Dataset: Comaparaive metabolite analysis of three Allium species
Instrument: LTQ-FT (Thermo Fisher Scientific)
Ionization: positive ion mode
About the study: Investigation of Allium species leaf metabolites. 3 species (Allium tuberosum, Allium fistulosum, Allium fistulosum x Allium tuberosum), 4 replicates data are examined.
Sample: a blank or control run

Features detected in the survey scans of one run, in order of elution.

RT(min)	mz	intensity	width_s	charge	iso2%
37.17	811.387	1.3e4	15	-	-
37.20	609.240	1.3e4	32	-	-
37.20	392.109	1.1e4	12	-	-
37.23	1120.726	2.1e4	34	-	-
37.26	359.747	1.8e4	86	-	-
37.26	612.167	1.7e4	41	-	-
37.26	741.195	1.4e4	32	-	-
37.29	555.174	2.5e4	19	-	-
37.29	269.811	2.1e4	25	-	-
37.32	316.087	8.1e3	28	-	-
37.35	343.266	1.9e4	45	-	-
37.35	540.938	1.8e4	18	-	-
37.37	539.611	1.8e4	22	-	-
37.40	349.131	1.2e4	9	-	-
37.43	811.377	1.8e4	88	-	-
37.43	315.082	8.3e3	12	-	-
37.46	419.191	2.0e4	21	-	-
37.46	463.136	1.6e4	33	-	-
37.46	269.809	1.5e4	11	-	-
37.49	541.281	3.2e4	48	-	-
37.49	223.015	1.2e4	28	-	-
37.49	810.845	1.0e4	14	-	-
37.52	282.101	1.4e4	65	-	-
37.55	317.094	1.7e4	32	-	-
37.55	628.217	1.1e4	9	-	-
37.58	378.028	1.6e4	25	-	-
37.58	609.239	1.1e4	12	-	-
37.61	464.134	1.9e4	12	-	-
37.61	317.097	1.1e4	23	-	-
37.61	378.018	8.5e3	11	-	-
37.64	142.097	2.3e4	36	-	-
37.64	406.138	2.0e4	95	-	-
37.64	391.284	1.6e4	62	-	-
37.67	249.206	4.4e4	23	-	-
37.67	519.138	2.0e4	24	-	-
37.73	380.022	1.6e4	75	-	-
37.73	376.022	6.8e3	12	-	-
37.76	541.281	3.1e4	40	-	-
37.76	667.176	1.6e4	15	-	-
37.79	630.191	1.6e4	63	-	-
37.79	481.161	8.2e3	15	-	-
37.82	309.998	2.5e4	68	-	-
37.82	269.813	1.9e4	15	-	-
37.85	578.311	2.5e4	36	-	-
37.85	378.029	1.8e4	85	-	-
37.85	818.914	1.3e4	27	-	-
37.88	558.919	3.2e4	42	-	-
37.91	463.116	1.2e4	22	-	-
37.94	308.000	3.2e4	55	-	-
37.94	609.240	1.5e4	20	-	-
37.98	810.950	2.5e4	26	-	-
37.98	555.174	2.4e4	22	-	-
37.98	142.097	1.8e4	24	-	-
37.98	810.343	1.7e4	77	-	-
37.98	818.413	1.7e4	47	-	-
37.98	379.043	1.3e4	13	-	-
37.98	466.127	9.8e3	15	-	-
37.98	641.270	9.3e3	11	-	-
38.01	539.620	2.3e4	55	-	-
38.01	463.136	1.7e4	18	-	-
38.01	317.084	8.9e3	20	-	-
38.04	776.232	2.0e4	34	-	-
38.07	1119.726	4.9e4	333	-	-
38.07	223.015	1.3e4	41	-	-
38.10	249.206	3.6e4	44	-	-
38.10	563.055	1.9e4	64	-	-
38.10	463.142	1.0e4	9	-	-
38.16	667.175	1.5e4	39	-	-
38.16	811.347	1.1e4	15	-	-
38.19	389.105	1.8e4	29	-	-
38.19	559.254	1.6e4	15	-	-
38.19	538.155	9.8e3	15	-	-
38.19	377.034	9.3e3	18	-	-
38.22	811.386	1.2e4	13	-	-
38.22	607.265	1.0e4	22	-	-
38.25	610.294	4.2e4	264	-	-
38.25	568.191	1.4e4	31	-	-
38.25	469.344	1.1e4	13	-	-
38.25	343.266	1.0e4	11	-	-
38.25	810.326	7.8e3	13	-	-
38.28	224.185	9.8e3	13	-	-
38.31	541.281	3.1e4	9	-	-
38.31	630.191	2.0e4	18	-	-
38.31	379.031	6.5e3	24	-	-
38.34	376.032	2.4e4	22	-	-
38.34	380.037	1.6e4	30	-	-
38.34	608.071	1.3e4	11	-	-
38.34	609.240	1.1e4	28	-	-
38.37	236.164	1.5e4	33	-	-
38.37	215.849	1.5e4	11	-	-
38.37	777.231	1.3e4	18	-	-
38.37	653.137	8.6e3	9	-	-
38.43	376.031	2.7e4	120	-	-
38.43	318.093	1.4e4	35	-	-
38.47	224.013	1.1e4	18	-	-
38.50	359.749	2.2e4	132	-	-
38.53	1101.663	1.6e4	15	-	-
38.53	380.027	1.3e4	58	-	-
38.53	818.413	8.8e3	7	-	-
38.56	811.452	1.3e4	13	-	-
38.59	488.040	1.0e4	37	-	-
38.62	612.289	1.6e4	7	-	-
38.62	391.284	1.4e4	39	-	-
38.62	223.527	1.4e4	9	-	-
38.62	811.886	1.1e4	30	-	-
38.65	391.110	5.0e4	7	-	-
38.65	381.035	4.4e4	73	-	-
38.65	315.089	4.3e4	166	-	-
38.65	266.233	3.5e4	140	-	-
38.65	558.919	2.9e4	50	-	-
38.65	309.997	2.4e4	41	-	-
38.65	376.032	2.0e4	19	-	-
38.65	810.467	1.5e4	33	-	-
38.65	481.163	1.2e4	9	-	-
38.65	555.969	7.7e3	15	-	-
38.71	541.281	2.8e4	28	-	-
38.71	463.122	1.8e4	41	-	-
38.71	593.158	1.4e4	78	-	-
38.77	483.050	1.6e4	33	-	-
38.80	249.206	3.4e4	19	-	-
38.80	539.611	1.8e4	20	-	-
38.80	227.983	1.6e4	59	-	-
38.80	607.264	1.1e4	15	-	-
38.84	563.055	1.9e4	37	-	-
38.84	317.083	8.3e3	13	-	-
38.90	359.751	1.9e4	17	-	-
38.90	371.101	1.2e4	41	-	-
38.93	297.082	3.0e4	30	-	-
38.96	568.191	1.3e4	17	-	-
39.02	253.086	2.2e4	45	-	-
39.02	818.413	2.1e4	19	-	-
39.02	559.254	1.6e4	30	-	-
39.05	376.032	2.4e4	26	-	-
39.05	389.105	2.0e4	35	-	-
39.05	378.018	7.6e3	15	-	-
39.11	297.082	3.6e4	57	-	-
39.11	464.134	2.7e4	15	-	-
39.11	380.041	1.1e4	24	-	-
39.15	539.623	2.1e4	22	-	-
39.15	343.266	1.7e4	46	-	-
39.15	625.275	1.3e4	7	-	-
39.15	463.142	9.3e3	20	-	-
39.18	578.813	1.4e4	57	-	-
39.21	463.137	2.0e4	30	-	-
39.24	415.018	2.6e4	78	-	-
39.24	465.134	9.8e3	22	-	-
39.27	198.185	1.1e4	28	-	-
39.30	249.206	3.4e4	133	-	-
39.30	409.031	3.3e4	264	-	-
39.30	490.036	8.8e3	15	-	-
39.33	810.934	4.0e4	15	-	-
39.36	304.632	6.0e3	13	-	-
39.39	539.615	1.6e4	20	-	-
39.43	563.056	1.6e4	28	-	-
39.43	317.095	1.4e4	41	-	-
39.43	380.022	1.2e4	37	-	-
39.43	377.046	1.1e4	50	-	-
39.43	520.138	7.6e3	9	-	-
39.46	142.097	2.1e4	118	-	-
39.46	685.187	1.8e4	30	-	-
39.46	818.413	1.5e4	26	-	-
39.49	391.284	1.7e4	19	-	-
39.49	512.273	1.5e4	87	-	-
39.52	466.127	1.2e4	33	-	-
39.55	541.281	2.9e4	50	-	-
39.55	280.248	1.2e4	32	-	-
39.55	609.224	8.7e3	24	-	-
39.58	378.018	9.0e3	15	-	-
39.61	315.088	3.5e4	7	-	-
39.61	215.850	1.5e4	18	-	-
39.61	317.085	1.3e4	13	-	-
39.61	481.162	1.2e4	20	-	-
39.61	480.165	8.7e3	35	-	-
39.64	818.913	1.5e4	11	-	-
39.64	389.100	1.4e4	27	-	-
39.67	241.074	2.0e4	13	-	-
39.70	330.336	4.7e4	9	-	-
39.70	378.043	1.8e4	50	-	-
39.70	318.093	1.5e4	39	-	-
39.70	380.023	1.3e4	87	-	-
39.70	316.086	1.3e4	144	-	-
39.73	315.089	4.5e4	11	1	-
39.73	215.849	1.5e4	28	-	-
39.73	463.115	1.5e4	42	-	-
39.73	537.158	1.2e4	22	-	-
39.76	810.882	3.0e4	24	-	-
39.76	382.029	2.6e4	96	-	-
39.79	463.119	1.8e4	77	-	-
39.79	537.138	1.5e4	20	-	-
39.79	406.138	1.3e4	20	-	-
39.79	810.467	9.9e3	20	-	-
39.79	538.156	9.5e3	13	-	-
39.82	269.812	2.1e4	87	-	-
39.82	683.089	2.1e4	110	-	-
39.82	512.273	1.7e4	50	-	-
39.82	236.164	1.5e4	59	-	-
39.85	378.029	2.1e4	65	-	-
39.85	359.750	1.5e4	24	-	-
39.85	540.621	9.7e3	22	-	-
39.88	269.813	1.8e4	18	-	-
